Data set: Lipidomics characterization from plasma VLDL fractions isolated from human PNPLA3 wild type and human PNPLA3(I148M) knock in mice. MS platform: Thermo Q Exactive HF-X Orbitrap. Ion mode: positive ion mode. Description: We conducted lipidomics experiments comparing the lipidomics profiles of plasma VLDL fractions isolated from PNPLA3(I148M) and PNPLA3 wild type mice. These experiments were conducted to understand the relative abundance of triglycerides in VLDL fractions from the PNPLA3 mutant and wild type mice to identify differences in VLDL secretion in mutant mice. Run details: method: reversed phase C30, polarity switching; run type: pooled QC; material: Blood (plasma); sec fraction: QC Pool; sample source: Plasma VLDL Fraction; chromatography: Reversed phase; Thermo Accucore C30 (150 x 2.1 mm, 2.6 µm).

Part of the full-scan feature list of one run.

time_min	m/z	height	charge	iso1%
14.54	1009.8698	2.1e5	-	-
14.54	1138.0433	1.8e5	-	-
14.54	1008.9570	6.1e5	1	78
14.54	1048.9757	2.8e5	1	52
14.54	1096.9699	2.8e5	-	-
14.54	1023.9700	2.0e5	-	-
14.55	1007.9421	4.1e5	-	-
14.56	1047.9738	2.3e5	-	-
14.58	1051.9699	3.6e5	1	64
14.58	225.0647	2.4e5	-	-
14.58	961.8904	2.3e5	1	60
14.58	876.5695	2.5e5	-	-
14.58	797.5903	2.2e5	-	-
14.58	740.5765	1.8e5	-	-
14.61	798.0932	2.8e5	-	-
14.62	739.5727	3.0e5	-	-
14.63	814.7141	2.3e5	-	-
14.63	785.6870	1.8e5	-	-
14.64	412.7770	2.8e5	-	-
14.65	1007.9424	1.8e5	-	-
14.65	366.2483	2.4e5	-	-
14.65	770.6897	2.0e5	-	-
14.67	735.6371	2.2e5	1	59
14.68	560.5244	2.0e5	-	-
14.69	726.6110	1.8e5	-	-
14.73	684.5566	2.5e5	1	45
14.73	819.6092	1.8e5	-	-
14.74	647.5584	3.8e5	1	39
14.79	818.6059	2.7e5	-	-
14.83	849.6200	2.3e5	-	-
14.89	848.6165	3.7e5	-	-
14.89	796.6210	3.0e5	1	56
14.93	822.6350	1.8e5	-	-
14.98	744.5901	1.9e5	-	-
14.99	825.2637	3.8e5	-	-
14.99	824.6150	2.5e5	-	-
14.99	350.2980	2.0e5	-	-
14.99	268.1758	2.0e5	-	-
14.99	239.0799	2.0e5	-	-
14.99	532.5295	1.9e5	-	-
14.99	280.1756	1.8e5	-	-
15.00	826.2630	4.7e5	1	74
15.00	832.2571	3.3e5	1	55
15.00	276.1663	2.0e5	-	-
15.00	469.3927	1.8e5	-	-
15.00	799.2484	1.8e5	-	-
15.01	743.1972	3.2e5	1	72
15.01	423.3443	2.0e5	-	-
15.01	744.6705	1.8e5	-	-
15.01	265.2019	1.8e5	-	-
15.02	759.1584	2.9e5	-	-
15.02	536.5037	2.5e5	-	-
15.02	202.1378	1.9e5	-	-
15.02	265.1654	1.9e5	-	-
15.02	1027.9124	1.9e5	-	-
15.03	213.0867	2.3e5	-	-
15.03	295.1874	1.8e5	-	-
15.03	759.3030	4.4e5	1	69
15.03	431.3838	3.3e5	-	-
15.03	759.2872	3.1e5	-	-
15.04	838.6279	2.5e5	-	-
15.04	302.2332	2.0e5	-	-
15.05	311.1821	2.1e5	-	-
15.06	820.6220	4.9e5	-	-
15.10	821.6250	2.5e5	-	-
15.11	457.2768	1.9e5	-	-
15.14	800.6157	3.9e5	-	-
15.15	384.3468	1.8e5	-	-
15.18	794.6056	2.4e5	-	-
15.19	747.6087	5.0e5	1	33
15.22	720.5896	4.8e5	-	-
15.48	752.5581	6.6e5	1	51
15.51	838.6318	4.6e5	1	55
15.53	796.6212	6.4e5	1	57
15.56	610.5403	2.0e5	-	-
15.56	227.1864	1.8e5	-	-
15.59	636.5557	4.9e5	1	49
15.60	288.9215	2.2e5	-	-
15.61	641.5112	1.8e5	-	-
15.63	1011.9059	2.6e5	1	63
15.64	1033.8880	1.9e5	-	-
15.66	299.1094	4.8e5	-	-
15.70	252.1806	2.0e5	-	-
15.71	862.6320	2.6e5	1	48
15.72	818.2242	1.9e5	1	63
15.72	252.1444	1.9e5	-	-
15.75	728.5583	2.0e5	1	49
15.75	754.5746	7.0e5	-	-
15.75	772.6211	4.4e5	1	52
15.77	641.5974	4.6e5	1	36
15.77	659.6286	2.0e5	-	-
15.79	755.5778	3.8e5	-	-
15.79	663.5796	5.9e5	1	55
15.79	605.5991	2.3e5	-	-
15.81	658.6246	4.8e5	-	-
15.81	621.6288	2.4e5	-	-
15.86	791.6255	3.3e5	-	-
15.90	759.6733	1.9e5	-	-
15.90	632.5814	1.8e5	-	-
15.90	747.5227	1.8e5	-	-
15.93	299.2576	2.9e5	-	-
15.93	346.3328	2.8e5	-	-
15.93	570.5470	2.4e5	-	-
15.93	786.6857	2.1e5	-	-
15.93	686.4390	2.0e5	-	-
15.98	730.5744	4.1e5	1	55
16.06	839.6349	3.0e5	-	-
16.08	838.6317	5.6e5	-	-
16.15	873.2670	2.7e5	-	-
16.15	817.2152	2.0e5	1	81
16.16	884.2523	2.9e5	-	-
16.16	834.3315	2.7e5	-	-
16.16	208.8050	2.3e5	-	-
16.17	899.2820	7.1e5	-	-
16.17	208.0616	4.0e5	-	-
16.17	883.2506	2.5e5	-	-
16.17	225.0649	2.4e5	-	-
16.17	637.6240	1.9e5	-	-
16.17	302.2334	1.9e5	-	-
16.18	208.0553	5.6e5	-	-
16.18	208.3054	4.3e5	-	-
16.18	874.2664	4.2e5	1	79
16.18	208.5549	3.7e5	-	-
16.18	208.3117	3.1e5	-	-
16.18	208.5613	2.7e5	-	-
16.18	214.1799	1.8e5	-	-
16.18	565.5666	5.4e5	1	47
16.18	535.5016	4.8e5	-	-
16.18	587.5488	4.2e5	-	-
16.18	833.1488	3.4e5	-	-
16.18	211.0922	1.8e5	-	-
16.18	201.1595	1.8e5	-	-
16.18	202.1379	1.8e5	-	-
16.19	453.3248	1.9e5	-	-
16.22	588.5529	2.6e5	-	-
16.22	506.5124	2.3e5	-	-
16.29	815.6348	4.4e5	-	-
16.37	712.6085	4.9e5	1	55
16.37	718.5678	2.0e5	-	-
16.40	717.5632	4.2e5	-	-
16.41	505.5089	5.8e5	-	-
16.43	369.3506	2.6e5	-	-
16.45	606.5091	2.5e5	-	-
16.48	506.4721	3.2e5	1	50
16.48	588.5557	2.1e5	-	-
16.55	802.6314	2.4e5	-	-
16.59	610.5191	1.8e5	-	-
16.60	804.5906	4.1e5	1	57
16.60	648.5712	3.6e5	1	62
16.61	773.6530	3.9e5	-	-
16.61	227.1864	1.9e5	-	-
16.68	638.5723	2.0e5	1	61
16.68	848.6531	1.9e5	-	-
16.70	765.6428	1.9e5	-	-
16.71	795.6101	2.3e5	1	47
16.73	219.1448	2.0e5	-	-
16.75	764.6395	3.8e5	-	-
16.76	769.5947	3.5e5	-	-
16.78	290.2334	1.9e5	-	-
16.84	799.6681	3.7e5	1	47
16.85	806.6059	5.3e5	1	56
16.91	780.5899	2.0e5	-	-
16.94	337.2341	1.8e5	-	-
16.95	637.6235	1.9e5	-	-
16.96	577.5681	4.5e5	-	-
16.96	284.2065	1.8e5	-	-
16.96	578.5705	2.9e5	-	-
16.97	835.6660	4.7e5	1	56
16.97	226.8095	3.5e5	2	47
16.97	226.5666	2.9e5	-	-
16.97	226.8166	2.6e5	-	-
16.97	204.1171	2.0e5	-	-
16.97	659.6038	1.9e5	-	-
16.98	958.2708	3.4e5	-	-
16.98	227.0591	2.9e5	-	-
16.98	907.1551	2.7e5	1	85
16.98	891.2349	2.5e5	1	53
16.98	214.0497	2.4e5	-	-
16.98	265.0031	2.2e5	-	-
16.98	309.2274	2.1e5	-	-
16.98	205.0746	1.9e5	-	-
16.98	257.1603	1.8e5	-	-
16.99	948.2819	5.8e5	1	88
16.99	947.2855	4.9e5	-	-
16.99	226.5594	4.1e5	-	-
16.99	233.0784	3.4e5	-	-
16.99	957.2704	3.0e5	-	-
16.99	225.0650	2.5e5	-	-
16.99	927.1879	2.5e5	1	85
16.99	265.2383	2.1e5	-	-
16.99	684.6117	2.0e5	-	-
16.99	345.1880	2.0e5	-	-
16.99	272.9693	1.8e5	-	-
16.99	939.2755	2.3e5	-	-
16.99	489.4777	1.8e5	-	-
17.01	759.6724	1.8e5	-	-
17.02	378.3573	2.9e5	-	-
17.02	306.0309	2.0e5	-	-
17.02	549.5165	1.8e5	-	-
17.03	824.6530	2.4e5	1	55
